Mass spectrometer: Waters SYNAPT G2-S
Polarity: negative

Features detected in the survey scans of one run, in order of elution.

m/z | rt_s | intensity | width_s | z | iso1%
424.816 | 826 | 1.9e3 | 36 | - | -
143.935 | 826 | 1.0e3 | 31 | - | -
163.941 | 826 | 1.0e3 | 44 | - | -
294.829 | 826 | 8.6e2 | 36 | - | -
323.854 | 826 | 7.6e2 | 43 | - | -
482.810 | 826 | 7.2e2 | 20 | - | -
218.868 | 826 | 7.1e2 | 33 | - | -
492.801 | 826 | 6.8e2 | 16 | - | -
418.845 | 826 | 6.7e2 | 28 | - | -
556.814 | 826 | 6.7e2 | 44 | - | -
618.786 | 826 | 6.2e2 | 20 | - | -
395.779 | 826 | 5.8e2 | 20 | - | -
241.899 | 826 | 5.5e2 | 48 | - | -
495.737 | 826 | 4.6e2 | 15 | - | -
247.893 | 826 | 4.5e2 | 31 | - | -
178.978 | 826 | 4.4e2 | 24 | - | -
550.796 | 826 | 3.9e2 | 20 | - | -
498.781 | 826 | 3.5e2 | 20 | - | -
469.782 | 826 | 3.3e2 | 36 | - | -
381.837 | 826 | 3.2e2 | 60 | - | -
346.800 | 826 | 2.7e2 | 31 | - | -
162.931 | 826 | 2.7e2 | 28 | - | -
308.863 | 826 | 2.6e2 | 31 | - | -
505.798 | 826 | 2.6e2 | 23 | - | -
469.818 | 826 | 2.4e2 | 35 | - | -
227.882 | 826 | 2.4e2 | 36 | - | -
162.983 | 826 | 2.1e2 | 40 | - | -
673.745 | 826 | 2.1e2 | 24 | - | -
646.722 | 826 | 1.9e2 | 28 | - | -
392.778 | 826 | 1.9e2 | 39 | - | -
660.712 | 826 | 1.9e2 | 36 | - | -
197.891 | 826 | 1.6e2 | 48 | - | -
488.827 | 830 | 1.2e3 | 33 | - | -
492.804 | 830 | 1.1e3 | 48 | - | -
161.925 | 830 | 9.8e2 | 43 | - | -
278.852 | 830 | 8.6e2 | 24 | - | -
350.856 | 830 | 8.4e2 | 33 | - | -
459.829 | 830 | 6.3e2 | 52 | - | -
427.857 | 830 | 5.9e2 | 59 | - | -
237.907 | 830 | 5.8e2 | 44 | 1 | 21
574.756 | 830 | 5.3e2 | 24 | - | -
463.766 | 830 | 4.9e2 | 28 | - | -
443.830 | 830 | 4.7e2 | 28 | - | -
388.800 | 830 | 4.4e2 | 20 | - | -
346.838 | 830 | 4.3e2 | 28 | - | -
582.771 | 830 | 4.2e2 | 31 | - | -
407.814 | 830 | 3.9e2 | 33 | - | -
244.880 | 830 | 3.8e2 | 20 | - | -
624.803 | 830 | 3.7e2 | 43 | - | -
776.631 | 830 | 3.6e2 | 28 | - | -
422.822 | 830 | 3.3e2 | 35 | - | -
531.755 | 830 | 3.1e2 | 16 | - | -
595.697 | 830 | 2.9e2 | 56 | - | -
149.927 | 830 | 2.9e2 | 48 | - | -
559.792 | 830 | 2.2e2 | 31 | - | -
416.850 | 830 | 2.1e2 | 41 | - | -
114.988 | 830 | 1.9e2 | 44 | - | -
603.754 | 830 | 1.9e2 | 16 | - | -
281.854 | 830 | 1.6e2 | 43 | - | -
191.019 | 830 | 1.4e2 | 51 | - | -
167.918 | 835 | 8.7e2 | 48 | - | -
117.936 | 835 | 6.8e2 | 52 | - | -
359.870 | 835 | 5.2e2 | 39 | - | -
290.885 | 835 | 3.9e2 | 39 | - | -
428.795 | 835 | 3.6e2 | 43 | - | -
644.741 | 835 | 3.5e2 | 20 | - | -
437.845 | 835 | 3.5e2 | 28 | - | -
452.812 | 835 | 3.3e2 | 24 | - | -
285.908 | 835 | 3.1e2 | 36 | - | -
537.766 | 835 | 2.7e2 | 24 | - | -
514.782 | 835 | 2.1e2 | 28 | - | -
330.876 | 835 | 1.9e2 | 56 | - | -
699.703 | 835 | 1.7e2 | 35 | - | -
211.908 | 838 | 8.8e2 | 36 | - | -
185.884 | 838 | 6.1e2 | 28 | - | -
353.855 | 838 | 5.3e2 | 33 | - | -
245.895 | 838 | 4.3e2 | 48 | - | -
478.771 | 838 | 3.3e2 | 43 | - | -
191.937 | 838 | 3.2e2 | 41 | - | -
507.875 | 838 | 2.7e2 | 36 | - | -
496.778 | 838 | 2.5e2 | 39 | - | -
495.845 | 838 | 2.5e2 | 28 | - | -
506.770 | 838 | 2.2e2 | 64 | - | -
650.758 | 838 | 2.0e2 | 59 | - | -
188.010 | 838 | 2.0e2 | 31 | - | -
385.867 | 838 | 1.8e2 | 16 | - | -
229.914 | 838 | 1.7e2 | 28 | - | -
197.902 | 843 | 3.4e2 | 48 | - | -
273.889 | 843 | 2.8e2 | 36 | - | -
426.797 | 843 | 2.6e2 | 28 | - | -
398.861 | 843 | 2.6e2 | 31 | - | -
272.879 | 843 | 2.3e2 | 44 | - | -
241.883 | 846 | 7.1e2 | 52 | - | -
560.789 | 846 | 3.2e2 | 28 | - | -
147.934 | 846 | 2.4e2 | 36 | - | -
385.874 | 846 | 2.1e2 | 44 | - | -
501.859 | 846 | 2.0e2 | 49 | - | -
482.805 | 846 | 1.5e2 | 47 | - | -
475.835 | 851 | 5.4e2 | 48 | - | -
605.761 | 851 | 2.7e2 | 64 | - | -
410.785 | 851 | 2.1e2 | 48 | - | -
330.880 | 851 | 1.3e2 | 43 | - | -
303.846 | 854 | 2.9e2 | 24 | - | -
466.849 | 854 | 2.7e2 | 24 | - | -
399.855 | 854 | 2.5e2 | 43 | - | -
313.846 | 854 | 2.1e2 | 44 | - | -
156.895 | 854 | 2.0e2 | 51 | - | -
564.768 | 854 | 1.7e2 | 56 | - | -
322.900 | 858 | 2.1e2 | 20 | - | -
158.894 | 858 | 1.8e2 | 36 | - | -
496.785 | 862 | 2.7e2 | 48 | - | -
376.877 | 862 | 1.8e2 | 32 | - | -
549.808 | 862 | 1.0e2 | 32 | - | -
377.857 | 866 | 2.9e2 | 49 | - | -
189.004 | 866 | 2.2e2 | 16 | - | -
321.857 | 866 | 2.2e2 | 56 | - | -
187.883 | 866 | 1.5e2 | 23 | - | -
582.782 | 866 | 1.3e2 | 39 | - | -
188.006 | 871 | 2.1e2 | 28 | - | -
